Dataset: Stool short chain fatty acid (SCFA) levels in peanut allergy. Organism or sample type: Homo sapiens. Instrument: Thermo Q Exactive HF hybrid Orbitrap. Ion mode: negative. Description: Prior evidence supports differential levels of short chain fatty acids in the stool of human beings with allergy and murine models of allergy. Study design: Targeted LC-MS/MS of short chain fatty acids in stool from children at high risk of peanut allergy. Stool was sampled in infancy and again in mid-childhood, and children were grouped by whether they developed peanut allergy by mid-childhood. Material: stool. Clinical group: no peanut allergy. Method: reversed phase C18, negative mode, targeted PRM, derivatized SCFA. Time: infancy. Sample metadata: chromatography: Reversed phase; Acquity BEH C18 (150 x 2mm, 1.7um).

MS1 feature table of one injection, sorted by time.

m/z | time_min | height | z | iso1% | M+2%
293.1257 | 7.41 | 7.7e3 | - | - | -
288.9366 | 7.41 | 6.8e3 | - | - | -
436.8773 | 7.41 | 6.3e3 | - | - | -
453.2861 | 7.42 | 1.9e4 | 1 | 25 | -
407.2804 | 7.42 | 5.8e3 | - | - | -
160.9819 | 7.42 | 5.7e3 | - | - | -
310.1046 | 7.43 | 8.6e3 | - | - | -
361.0131 | 7.43 | 6.5e3 | - | - | -
352.9880 | 7.43 | 6.4e3 | - | - | -
387.0100 | 7.43 | 6.4e3 | - | - | -
365.0078 | 7.43 | 6.3e3 | - | - | -
172.8294 | 7.44 | 1.1e4 | - | - | -
340.0221 | 7.44 | 7.3e3 | - | - | -
199.0970 | 7.44 | 7.0e3 | - | - | -
172.9289 | 7.44 | 5.6e3 | - | - | -
170.9867 | 7.44 | 1.5e4 | - | - | -
178.0250 | 7.45 | 1.2e4 | - | - | -
210.0515 | 7.45 | 2.6e4 | - | - | -
166.0137 | 7.45 | 2.2e4 | - | - | -
376.1628 | 7.45 | 8.3e3 | - | - | -
226.8974 | 7.45 | 5.6e3 | - | - | -
325.0976 | 7.46 | 1.9e4 | - | - | -
295.0410 | 7.46 | 5.8e3 | - | - | -
321.1919 | 7.46 | 2.9e4 | - | - | -
265.9508 | 7.46 | 9.0e3 | - | - | -
294.9858 | 7.46 | 6.7e3 | - | - | -
218.9630 | 7.47 | 6.1e3 | - | - | -
218.9820 | 7.47 | 6.0e3 | - | - | -
369.0192 | 7.47 | 6.0e3 | - | - | -
164.9280 | 7.48 | 9.5e3 | - | - | -
180.8123 | 7.48 | 6.4e3 | - | - | -
225.0152 | 7.48 | 6.0e3 | - | - | -
355.8619 | 7.48 | 5.9e3 | - | - | -
311.8519 | 7.49 | 6.1e3 | - | - | -
206.8397 | 7.49 | 5.9e3 | - | - | -
174.9981 | 7.49 | 8.8e3 | - | - | -
251.8635 | 7.49 | 6.4e3 | - | - | -
190.9930 | 7.51 | 1.1e4 | - | - | -
216.9925 | 7.51 | 6.4e3 | - | - | -
297.0166 | 7.52 | 7.2e3 | - | - | -
182.9766 | 7.52 | 5.9e3 | - | - | -
221.8421 | 7.52 | 7.8e3 | - | - | -
151.0391 | 7.52 | 7.5e3 | - | - | -
233.0040 | 7.52 | 6.4e3 | - | - | -
355.0203 | 7.52 | 6.1e3 | - | - | -
183.0066 | 7.52 | 5.6e3 | - | - | -
216.0127 | 7.52 | 1.1e4 | - | - | -
191.0191 | 7.52 | 6.6e3 | - | - | -
195.0036 | 7.53 | 6.5e3 | - | - | -
256.9853 | 7.53 | 6.2e3 | - | - | -
203.1476 | 7.54 | 1.1e4 | - | - | -
227.0108 | 7.54 | 1.0e4 | - | - | -
326.9038 | 7.54 | 5.6e3 | - | - | -
235.9902 | 7.54 | 2.3e4 | - | - | -
190.9929 | 7.54 | 1.3e4 | - | - | -
227.9665 | 7.55 | 8.3e3 | - | - | -
208.0358 | 7.55 | 1.3e4 | - | - | -
287.9127 | 7.55 | 7.2e3 | - | - | -
439.1011 | 7.55 | 6.6e3 | - | - | -
209.9208 | 7.55 | 6.2e3 | - | - | -
206.8397 | 7.55 | 5.9e3 | - | - | -
331.0023 | 7.56 | 6.4e3 | - | - | -
170.9863 | 7.56 | 1.1e4 | - | - | -
376.1675 | 7.56 | 7.6e3 | - | - | -
396.1313 | 7.56 | 7.1e3 | - | - | -
225.0152 | 7.56 | 6.2e3 | - | - | -
327.8593 | 7.56 | 5.7e3 | - | - | -
286.9123 | 7.57 | 9.7e3 | - | - | -
233.0041 | 7.57 | 7.7e3 | - | - | -
355.0036 | 7.58 | 5.7e3 | - | - | -
356.8307 | 7.59 | 1.5e4 | - | - | -
274.0203 | 7.59 | 7.1e3 | - | - | -
371.1363 | 7.59 | 6.8e3 | - | - | -
254.8920 | 7.59 | 5.8e3 | - | - | -
158.0813 | 7.60 | 5.9e3 | - | - | -
287.0885 | 7.60 | 5.9e3 | - | - | -
295.8817 | 7.60 | 5.7e3 | - | - | -
207.8771 | 7.61 | 8.4e3 | - | - | -
235.8611 | 7.61 | 2.3e4 | - | - | -
436.8771 | 7.61 | 5.9e3 | - | - | -
201.8015 | 7.61 | 5.7e3 | - | - | -
233.0042 | 7.62 | 9.5e3 | - | - | -
317.8304 | 7.62 | 7.0e3 | - | - | -
301.0480 | 7.62 | 6.7e3 | - | - | -
314.8740 | 7.62 | 5.7e3 | - | - | -
190.9930 | 7.62 | 1.2e4 | - | - | -
166.9259 | 7.62 | 1.1e4 | - | - | -
233.0241 | 7.62 | 6.0e3 | - | - | -
174.9980 | 7.63 | 9.7e3 | - | - | -
346.9973 | 7.63 | 6.1e3 | - | - | -
291.8650 | 7.63 | 5.8e3 | - | - | -
279.0098 | 7.63 | 6.3e3 | - | - | -
182.9766 | 7.64 | 5.6e3 | - | - | -
288.9365 | 7.64 | 6.2e3 | - | - | -
313.0944 | 7.64 | 6.2e3 | - | - | -
190.9930 | 7.66 | 1.3e4 | - | - | -
369.0192 | 7.66 | 6.3e3 | - | - | -
296.1252 | 7.67 | 6.5e3 | - | - | -
186.9981 | 7.68 | 1.0e4 | - | - | -
295.0410 | 7.68 | 6.2e3 | - | - | -
